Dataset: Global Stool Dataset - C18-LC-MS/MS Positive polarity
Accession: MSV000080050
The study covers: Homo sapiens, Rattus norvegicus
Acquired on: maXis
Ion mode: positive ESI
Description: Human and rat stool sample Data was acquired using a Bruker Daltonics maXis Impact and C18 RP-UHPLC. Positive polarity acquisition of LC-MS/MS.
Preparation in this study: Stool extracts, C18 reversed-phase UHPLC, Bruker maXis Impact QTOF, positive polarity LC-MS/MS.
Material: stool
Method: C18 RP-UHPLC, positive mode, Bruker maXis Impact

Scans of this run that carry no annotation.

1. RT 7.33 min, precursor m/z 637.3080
mass = 110.070 | int = 3
mass = 129.102 | int = 4
mass = 148.072 | int = 3
mass = 180.097 | int = 25
mass = 287.170 | int = 5
mass = 315.159 | int = 7
mass = 327.130 | int = 4
mass = 345.136 | int = 100
mass = 346.139 | int = 18
mass = 347.144 | int = 3

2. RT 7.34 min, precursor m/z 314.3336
mass = 109.095 | int = 4
mass = 133.099 | int = 6
mass = 138.066 | int = 4
mass = 161.039 | int = 5
mass = 172.186 | int = 4
mass = 173.100 | int = 4
mass = 174.181 | int = 30
mass = 174.204 | int = 7
mass = 175.038 | int = 4
mass = 179.063 | int = 4
mass = 186.215 | int = 14
mass = 187.219 | int = 7
mass = 192.069 | int = 4
mass = 193.093 | int = 4
mass = 199.144 | int = 6
mass = 234.282 | int = 4
mass = 301.276 | int = 4
mass = 314.334 | int = 100

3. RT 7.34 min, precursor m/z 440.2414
mass = 107.085 | int = 28
mass = 109.061 | int = 26
mass = 119.087 | int = 34
mass = 131.081 | int = 28
mass = 136.108 | int = 39
mass = 147.113 | int = 41
mass = 150.090 | int = 26
mass = 152.063 | int = 39
mass = 159.112 | int = 27
mass = 162.093 | int = 32
mass = 168.100 | int = 30
mass = 180.094 | int = 29
mass = 185.122 | int = 25
mass = 269.159 | int = 45
mass = 287.167 | int = 95
mass = 288.170 | int = 36
mass = 315.164 | int = 100
mass = 426.221 | int = 27

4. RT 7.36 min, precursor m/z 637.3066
mass = 150.086 | int = 4
mass = 166.083 | int = 5
mass = 168.097 | int = 7
mass = 180.097 | int = 36
mass = 244.127 | int = 4
mass = 266.088 | int = 4
mass = 323.136 | int = 4
mass = 327.127 | int = 4
mass = 345.136 | int = 100
mass = 346.139 | int = 22
mass = 347.146 | int = 4
mass = 369.232 | int = 4
mass = 422.152 | int = 5
mass = 510.119 | int = 4
mass = 513.278 | int = 4
mass = 541.664 | int = 5
mass = 617.330 | int = 5
mass = 635.394 | int = 5

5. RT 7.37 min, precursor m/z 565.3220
mass = 121.086 | int = 12
mass = 136.109 | int = 28
mass = 148.073 | int = 15
mass = 149.074 | int = 14
mass = 150.089 | int = 23
mass = 168.100 | int = 25
mass = 180.096 | int = 100
mass = 182.090 | int = 13
mass = 245.162 | int = 12
mass = 253.146 | int = 11
mass = 261.151 | int = 27
mass = 261.189 | int = 13
mass = 273.154 | int = 28
mass = 274.153 | int = 15
mass = 275.169 | int = 19
mass = 291.166 | int = 46
mass = 292.164 | int = 17
mass = 440.240 | int = 15

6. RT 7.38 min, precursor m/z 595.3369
mass = 124.072 | int = 5
mass = 180.098 | int = 100
mass = 181.100 | int = 12
mass = 303.163 | int = 26
mass = 304.167 | int = 6
mass = 345.172 | int = 5
mass = 470.253 | int = 8

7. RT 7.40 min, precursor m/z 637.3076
mass = 180.098 | int = 21
mass = 181.101 | int = 5
mass = 243.197 | int = 4
mass = 345.136 | int = 100
mass = 346.140 | int = 23
mass = 347.146 | int = 4
mass = 413.262 | int = 5
mass = 421.156 | int = 3
mass = 510.218 | int = 4
mass = 511.205 | int = 3
mass = 635.374 | int = 6

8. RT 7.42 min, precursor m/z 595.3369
mass = 124.073 | int = 3
mass = 180.098 | int = 100
mass = 181.100 | int = 11
mass = 303.163 | int = 24
mass = 304.165 | int = 7
mass = 305.178 | int = 3
mass = 345.172 | int = 4
mass = 470.254 | int = 7

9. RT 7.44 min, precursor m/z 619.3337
mass = 148.069 | int = 12
mass = 180.098 | int = 5
mass = 202.079 | int = 59
mass = 203.083 | int = 8
mass = 313.144 | int = 15
mass = 314.149 | int = 3
mass = 315.161 | int = 100
mass = 316.163 | int = 21
mass = 317.165 | int = 4
mass = 325.144 | int = 9
mass = 327.159 | int = 27
mass = 328.161 | int = 5
mass = 617.318 | int = 5
mass = 619.333 | int = 14

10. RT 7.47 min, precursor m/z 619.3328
mass = 148.069 | int = 15
mass = 180.097 | int = 10
mass = 202.078 | int = 64
mass = 203.081 | int = 7
mass = 315.160 | int = 100
mass = 316.163 | int = 18
mass = 327.160 | int = 28
mass = 328.163 | int = 6
mass = 619.330 | int = 18

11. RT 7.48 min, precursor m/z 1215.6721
mass = 202.077 | int = 9
mass = 315.161 | int = 40
mass = 316.162 | int = 12
mass = 327.161 | int = 25
mass = 328.162 | int = 4
mass = 617.315 | int = 7
mass = 618.320 | int = 4
mass = 619.333 | int = 100
mass = 620.335 | int = 38
mass = 621.337 | int = 9

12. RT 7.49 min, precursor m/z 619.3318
mass = 148.069 | int = 17
mass = 180.097 | int = 10
mass = 202.078 | int = 71
mass = 203.082 | int = 8
mass = 315.160 | int = 100
mass = 316.162 | int = 19
mass = 327.160 | int = 35
mass = 328.163 | int = 7
mass = 619.331 | int = 18

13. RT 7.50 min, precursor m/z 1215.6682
mass = 155.067 | int = 6
mass = 202.079 | int = 11
mass = 315.159 | int = 44
mass = 316.162 | int = 9
mass = 327.159 | int = 17
mass = 328.163 | int = 4
mass = 617.315 | int = 6
mass = 619.331 | int = 100
mass = 620.333 | int = 43
mass = 621.334 | int = 10
mass = 637.323 | int = 3

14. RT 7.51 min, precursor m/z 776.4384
mass = 120.079 | int = 4
mass = 155.063 | int = 3
mass = 180.097 | int = 100
mass = 181.099 | int = 14
mass = 303.163 | int = 5
mass = 305.178 | int = 12
mass = 359.188 | int = 28
mass = 360.192 | int = 10
mass = 484.268 | int = 76
mass = 485.273 | int = 27
mass = 486.275 | int = 4

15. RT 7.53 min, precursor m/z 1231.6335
mass = 129.098 | int = 9
mass = 141.051 | int = 16
mass = 155.065 | int = 46
mass = 180.098 | int = 12
mass = 205.098 | int = 10
mass = 293.150 | int = 11
mass = 349.134 | int = 18
mass = 367.143 | int = 12
mass = 456.205 | int = 11
mass = 457.211 | int = 10
mass = 466.216 | int = 16
mass = 510.216 | int = 49
mass = 511.221 | int = 24
mass = 633.276 | int = 14
mass = 635.296 | int = 100
mass = 636.294 | int = 43
mass = 637.304 | int = 16
mass = 1231.634 | int = 52

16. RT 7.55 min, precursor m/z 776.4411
mass = 155.068 | int = 4
mass = 180.097 | int = 100
mass = 181.101 | int = 17
mass = 303.162 | int = 7
mass = 305.178 | int = 11
mass = 359.187 | int = 23
mass = 360.189 | int = 5
mass = 484.269 | int = 76
mass = 485.272 | int = 29
mass = 486.274 | int = 4

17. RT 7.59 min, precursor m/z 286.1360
mass = 112.072 | int = 3
mass = 115.052 | int = 23
mass = 131.045 | int = 4
mass = 135.040 | int = 30
mass = 136.043 | int = 3
mass = 143.044 | int = 28
mass = 144.050 | int = 5
mass = 145.062 | int = 6
mass = 150.089 | int = 3
mass = 151.098 | int = 4
mass = 159.040 | int = 4
mass = 171.039 | int = 21
mass = 172.043 | int = 4
mass = 173.055 | int = 10
mass = 201.050 | int = 100
mass = 201.091 | int = 3
mass = 202.050 | int = 20
mass = 286.135 | int = 8

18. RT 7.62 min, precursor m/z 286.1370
mass = 115.051 | int = 27
mass = 135.040 | int = 31
mass = 143.045 | int = 22
mass = 144.049 | int = 5
mass = 159.040 | int = 6
mass = 171.040 | int = 25
mass = 172.043 | int = 4
mass = 173.056 | int = 9
mass = 201.050 | int = 100
mass = 202.052 | int = 15
mass = 286.136 | int = 10

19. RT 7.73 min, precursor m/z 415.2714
mass = 95.085 | int = 32
mass = 109.100 | int = 32
mass = 119.082 | int = 38
mass = 147.113 | int = 34
mass = 149.126 | int = 62
mass = 159.114 | int = 51
mass = 161.131 | int = 36
mass = 162.133 | int = 29
mass = 173.127 | int = 29
mass = 187.146 | int = 33
mass = 201.157 | int = 49
mass = 255.202 | int = 55
mass = 261.179 | int = 29
mass = 275.188 | int = 33
mass = 357.269 | int = 100
mass = 358.278 | int = 30
mass = 413.259 | int = 46
mass = 415.272 | int = 86

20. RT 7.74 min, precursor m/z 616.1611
mass = 148.069 | int = 6
mass = 155.063 | int = 6
mass = 159.055 | int = 4
mass = 180.098 | int = 9
mass = 202.077 | int = 28
mass = 301.145 | int = 4
mass = 301.169 | int = 4
mass = 313.143 | int = 9
mass = 315.161 | int = 45
mass = 316.161 | int = 7
mass = 327.161 | int = 13
mass = 498.143 | int = 5
mass = 557.149 | int = 34
mass = 557.292 | int = 4
mass = 558.155 | int = 14
mass = 559.154 | int = 5
mass = 614.173 | int = 6
mass = 616.163 | int = 100

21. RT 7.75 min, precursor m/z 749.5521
mass = 109.100 | int = 6
mass = 147.112 | int = 6
mass = 149.130 | int = 5
mass = 175.143 | int = 7
mass = 180.097 | int = 10
mass = 207.132 | int = 6
mass = 209.153 | int = 5
mass = 243.204 | int = 6
mass = 263.194 | int = 5
mass = 293.178 | int = 5
mass = 321.248 | int = 6
mass = 357.161 | int = 6
mass = 357.270 | int = 100
mass = 358.275 | int = 31
mass = 359.265 | int = 5
mass = 415.275 | int = 6
mass = 456.238 | int = 6
mass = 492.247 | int = 6

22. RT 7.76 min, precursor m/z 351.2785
mass = 105.068 | int = 16
mass = 107.081 | int = 11
mass = 123.041 | int = 11
mass = 131.083 | int = 11
mass = 135.064 | int = 12
mass = 137.093 | int = 11
mass = 137.133 | int = 11
mass = 143.078 | int = 13
mass = 145.114 | int = 14
mass = 152.067 | int = 27
mass = 159.108 | int = 12
mass = 163.066 | int = 15
mass = 173.133 | int = 21
mass = 203.107 | int = 13
mass = 208.115 | int = 11
mass = 215.175 | int = 16
mass = 228.132 | int = 18
mass = 351.277 | int = 100

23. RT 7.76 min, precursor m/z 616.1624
mass = 133.103 | int = 5
mass = 148.069 | int = 6
mass = 155.067 | int = 7
mass = 180.098 | int = 6
mass = 202.078 | int = 21
mass = 311.093 | int = 4
mass = 313.139 | int = 5
mass = 315.159 | int = 35
mass = 316.164 | int = 6
mass = 325.142 | int = 6
mass = 327.154 | int = 10
mass = 498.142 | int = 5
mass = 555.148 | int = 7
mass = 557.147 | int = 33
mass = 558.152 | int = 12
mass = 559.147 | int = 4
mass = 614.164 | int = 8
mass = 616.162 | int = 100

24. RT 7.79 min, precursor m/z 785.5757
mass = 135.113 | int = 5
mass = 147.111 | int = 5
mass = 161.128 | int = 3
mass = 201.159 | int = 4
mass = 215.174 | int = 4
mass = 221.149 | int = 4
mass = 229.191 | int = 5
mass = 235.165 | int = 3
mass = 247.163 | int = 5
mass = 321.248 | int = 4
mass = 339.262 | int = 15
mass = 357.270 | int = 100
mass = 358.273 | int = 26
mass = 359.274 | int = 5
mass = 373.264 | int = 3
mass = 375.282 | int = 10
mass = 391.277 | int = 3

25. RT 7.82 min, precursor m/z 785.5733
mass = 145.099 | int = 8
mass = 215.174 | int = 6
mass = 309.251 | int = 48
mass = 310.253 | int = 26
mass = 320.238 | int = 7
mass = 337.244 | int = 20
mass = 338.246 | int = 11
mass = 339.255 | int = 8
mass = 355.254 | int = 83
mass = 356.259 | int = 43
mass = 357.268 | int = 32
mass = 358.275 | int = 9
mass = 373.264 | int = 100
mass = 374.268 | int = 52
mass = 375.275 | int = 13
mass = 391.273 | int = 45
mass = 392.279 | int = 29
mass = 393.281 | int = 11

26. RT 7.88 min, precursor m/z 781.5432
mass = 145.098 | int = 4
mass = 215.173 | int = 5
mass = 245.147 | int = 6
mass = 309.251 | int = 63
mass = 310.254 | int = 17
mass = 319.233 | int = 4
mass = 327.261 | int = 5
mass = 337.245 | int = 25
mass = 338.247 | int = 7
mass = 355.255 | int = 94
mass = 356.258 | int = 26
mass = 357.261 | int = 5
mass = 373.265 | int = 100
mass = 374.268 | int = 31
mass = 375.270 | int = 4
mass = 391.275 | int = 43
mass = 392.278 | int = 15

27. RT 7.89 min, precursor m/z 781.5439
mass = 145.097 | int = 5
mass = 149.127 | int = 3
mass = 215.174 | int = 4
mass = 245.146 | int = 4
mass = 309.250 | int = 69
mass = 310.254 | int = 13
mass = 319.235 | int = 3
mass = 327.260 | int = 5
mass = 337.244 | int = 23
mass = 338.248 | int = 4
mass = 355.255 | int = 82
mass = 356.259 | int = 24
mass = 357.261 | int = 4
mass = 373.265 | int = 100
mass = 374.269 | int = 26
mass = 375.269 | int = 4
mass = 391.275 | int = 46
mass = 392.278 | int = 14

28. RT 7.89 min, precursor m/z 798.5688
mass = 309.251 | int = 25
mass = 310.251 | int = 9
mass = 337.242 | int = 12
mass = 338.244 | int = 5
mass = 355.256 | int = 45
mass = 356.257 | int = 17
mass = 373.266 | int = 83
mass = 374.268 | int = 25
mass = 391.275 | int = 100
mass = 392.277 | int = 34
mass = 393.282 | int = 6
mass = 401.245 | int = 4
mass = 409.163 | int = 7
mass = 410.250 | int = 7
mass = 413.256 | int = 61
mass = 414.255 | int = 5
mass = 605.381 | int = 7
mass = 605.882 | int = 5

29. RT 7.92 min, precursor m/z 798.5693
mass = 180.099 | int = 6
mass = 309.250 | int = 24
mass = 310.256 | int = 8
mass = 337.246 | int = 9
mass = 355.254 | int = 44
mass = 356.255 | int = 11
mass = 373.264 | int = 81
mass = 374.268 | int = 28
mass = 375.267 | int = 5
mass = 391.275 | int = 100
mass = 392.277 | int = 38
mass = 393.280 | int = 4
mass = 407.236 | int = 5
mass = 408.298 | int = 5
mass = 409.169 | int = 9
mass = 411.236 | int = 8
mass = 413.256 | int = 61
mass = 605.386 | int = 5

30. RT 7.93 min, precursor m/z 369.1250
mass = 117.031 | int = 15
mass = 136.050 | int = 6
mass = 137.056 | int = 4
mass = 145.025 | int = 67
mass = 146.029 | int = 11
mass = 149.055 | int = 9
mass = 151.072 | int = 10
mass = 161.055 | int = 18
mass = 162.059 | int = 4
mass = 175.070 | int = 4
mass = 177.050 | int = 100
mass = 178.053 | int = 11
mass = 219.059 | int = 4
mass = 221.053 | int = 6
mass = 225.084 | int = 9
mass = 253.079 | int = 21
mass = 254.086 | int = 6
mass = 285.104 | int = 15
